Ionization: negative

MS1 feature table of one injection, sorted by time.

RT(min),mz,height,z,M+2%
6.16,1068.020,2.6e1,-,-
6.16,1018.051,2.3e1,-,-
6.16,200.889,2.0e1,-,-
6.17,1096.014,3.7e1,-,-
6.17,1028.046,3.6e1,-,-
6.17,905.146,3.6e1,-,-
6.17,1107.997,3.4e1,-,-
6.17,1071.019,2.8e1,-,-
6.17,861.160,1.9e1,-,-
6.17,237.866,1.9e1,-,-
6.19,955.123,3.8e1,-,-
6.19,817.143,3.6e1,-,-
6.19,248.932,3.4e1,-,-
6.19,239.864,2.0e1,-,-
6.28,298.798,3.0e1,-,-
6.28,342.848,2.1e1,-,-
6.28,531.686,1.7e1,-,-
6.28,636.577,1.4e1,-,-
6.29,301.778,3.1e1,-,-
6.29,362.712,3.1e1,-,-
6.29,429.787,2.5e1,-,-
6.29,243.853,1.9e1,-,-
6.29,214.824,1.6e1,-,-
6.31,307.779,3.9e1,-,-
6.31,310.776,3.8e1,-,-
6.31,144.892,3.8e1,-,-
6.31,270.853,3.6e1,-,-
6.31,190.883,3.6e1,-,-
6.31,309.771,2.0e1,-,-
6.31,217.821,1.7e1,-,-
6.33,340.855,2.2e1,-,-
6.33,246.926,2.0e1,-,-
6.34,115.915,1.5e1,-,-
6.36,1096.980,2.7e1,-,-
6.38,1137.965,3.7e1,-,-
6.38,236.863,1.9e1,-,-
6.38,115.918,1.6e1,-,-
6.38,100.929,1.4e1,-,-
6.39,907.160,3.5e1,-,-
6.39,983.054,3.5e1,-,-
6.39,1144.997,3.3e1,-,-
6.39,1099.004,3.1e1,-,-
6.39,462.129,2.2e1,-,-
6.39,101.964,1.7e1,-,-
6.39,965.069,1.6e1,-,-
6.41,999.082,3.7e1,-,-
6.41,1055.026,3.6e1,-,-
6.41,244.847,3.4e1,-,-
6.41,890.171,3.4e1,-,-
6.41,391.125,3.2e1,-,-
6.41,340.849,2.8e1,-,-
6.41,1067.032,1.6e1,-,-
6.43,242.856,2.8e1,-,-
6.43,951.128,1.7e1,-,-
6.43,188.881,1.5e1,-,-
6.45,300.781,3.6e1,-,-
6.45,250.934,3.2e1,-,-
6.45,760.230,3.2e1,-,-
6.45,190.880,2.4e1,-,-
6.45,368.720,1.9e1,-,-
6.46,505.213,3.2e1,-,-
6.46,496.712,1.9e1,-,-
6.50,507.616,1.2e1,-,-
6.51,936.138,3.5e1,-,-
6.51,296.788,2.4e1,-,-
6.51,148.898,2.4e1,-,-
6.51,885.140,2.1e1,-,-
6.51,414.740,1.7e1,-,-
6.51,104.926,1.3e1,-,-
6.53,140.893,3.5e1,-,-
6.53,445.674,1.6e1,-,-
6.55,272.969,3.2e1,-,-
6.55,163.887,2.4e1,-,-
6.55,529.686,1.9e1,-,-
6.55,248.856,1.7e1,-,-
6.56,299.777,2.8e1,-,-
6.58,202.888,2.9e1,-,-
6.58,102.931,2.3e1,-,-
6.58,597.544,1.3e1,-,-
6.60,309.774,1.8e1,-,-
6.60,559.639,1.6e1,-,-
6.60,556.623,1.4e1,-,-
6.60,316.856,1.2e1,-,-
6.62,300.777,3.4e1,-,-
6.62,270.856,2.7e1,-,-
6.62,102.933,2.7e1,-,-
6.62,247.932,1.5e1,-,-
6.62,237.866,1.1e1,-,-
6.63,244.850,2.7e1,-,-
6.63,296.781,2.5e1,-,-
6.63,243.849,1.9e1,-,-
6.63,222.823,1.8e1,-,-
6.63,200.889,1.7e1,-,-
6.65,377.712,1.7e1,-,-
6.67,324.750,1.1e1,-,-
6.68,218.825,3.2e1,-,-
6.68,187.882,2.3e1,-,-
6.68,238.862,1.5e1,-,-
6.68,430.795,1.3e1,-,-
6.68,188.879,1.3e1,-,-
6.68,216.849,8.2e0,-,-
6.70,675.573,1.7e1,-,-
6.70,504.601,1.1e1,-,-
6.72,246.929,2.3e1,-,-
6.72,884.151,1.7e1,-,-
6.73,935.129,2.4e1,-,-
6.73,363.699,2.2e1,-,-
6.73,447.664,2.1e1,-,-
6.73,236.863,1.5e1,-,-
6.75,202.885,2.9e1,-,-
6.75,258.818,2.4e1,-,-
6.75,115.916,1.9e1,-,-
6.75,451.725,1.3e1,-,-
6.75,704.539,1.1e1,-,-
6.75,639.589,1.1e1,-,-
6.77,217.822,2.1e1,-,-
6.77,163.885,1.6e1,-,-
6.79,390.784,1.8e1,-,-
6.79,174.857,1.3e1,-,-
6.80,340.847,3.1e1,-,-
6.80,531.701,3.1e1,-,-
6.80,246.847,2.4e1,-,-
6.80,529.219,2.2e1,-,-
6.80,174.891,1.7e1,-,-
6.80,312.780,1.7e1,-,-
6.80,359.705,1.4e1,-,-
6.80,204.879,1.2e1,-,-
6.82,362.714,2.8e1,-,-
6.82,418.773,2.3e1,-,-
6.84,310.773,3.7e1,-,-
6.84,299.775,2.7e1,-,-
6.84,496.707,1.5e1,-,-
6.84,219.816,1.4e1,-,-
6.84,490.756,1.2e1,-,-
6.84,451.662,9.1e0,-,-
6.85,270.859,2.8e1,-,-
6.85,446.695,2.4e1,-,-
6.85,320.747,2.0e1,-,-
6.85,102.931,1.9e1,-,-
6.87,102.934,3.1e1,-,-
6.87,256.828,2.9e1,-,-
6.87,190.882,2.8e1,-,-
6.87,244.855,2.3e1,-,-
6.87,322.741,1.8e1,-,-
6.89,237.866,1.9e1,-,-
6.89,188.880,1.6e1,-,-
6.89,356.726,1.5e1,-,-
6.89,557.633,1.4e1,-,-
6.90,187.884,1.9e1,-,-
6.90,318.749,1.5e1,-,-
6.90,297.786,1.2e1,-,-
6.90,605.631,1.2e1,-,-
6.90,537.692,1.0e1,-,-
6.92,143.894,3.1e1,-,-
6.92,216.824,2.2e1,-,-
6.92,588.576,2.0e1,-,-
6.92,600.281,1.5e1,-,-
6.92,174.855,1.4e1,-,-
6.94,144.890,3.8e1,-,-
6.94,246.932,2.5e1,-,-
6.94,359.713,1.6e1,-,-
6.94,174.859,1.6e1,-,-
6.94,641.597,1.5e1,-,-
6.94,402.803,1.1e1,-,-
6.96,214.825,1.8e1,-,-
6.96,404.713,1.5e1,-,-
6.96,484.667,1.4e1,-,-
6.96,430.781,1.1e1,-,-
6.96,636.607,1.0e1,-,-
6.97,429.787,2.6e1,-,-
6.97,184.883,2.1e1,-,-
6.97,451.670,2.0e1,-,-
6.97,218.816,1.6e1,-,-
6.97,556.642,1.4e1,-,-
6.99,262.813,1.9e1,-,-
7.01,344.848,2.4e1,-,-
7.01,163.887,1.6e1,-,-
7.01,219.819,1.5e1,-,-
7.01,260.810,1.3e1,-,-
7.02,270.854,2.7e1,-,-
7.02,363.700,2.1e1,-,-
7.02,200.888,1.8e1,-,-
7.04,301.777,3.9e1,-,-
7.04,366.718,1.9e1,-,-
7.04,259.821,1.8e1,-,-
7.04,115.918,1.5e1,-,-
7.04,673.514,8.0e0,-,-
7.06,571.258,3.5e1,-,-
7.06,220.827,3.1e1,-,-
7.06,531.704,2.7e1,-,-
7.06,250.935,2.6e1,-,-
7.06,142.892,2.4e1,-,-
7.06,494.708,1.8e1,-,-
7.06,100.928,1.6e1,-,-
7.06,316.863,1.3e1,-,-
7.07,448.676,3.0e1,-,-
7.07,238.860,2.0e1,-,-
7.07,237.859,1.3e1,-,-
7.09,299.780,2.9e1,-,-
7.09,342.844,2.5e1,-,-
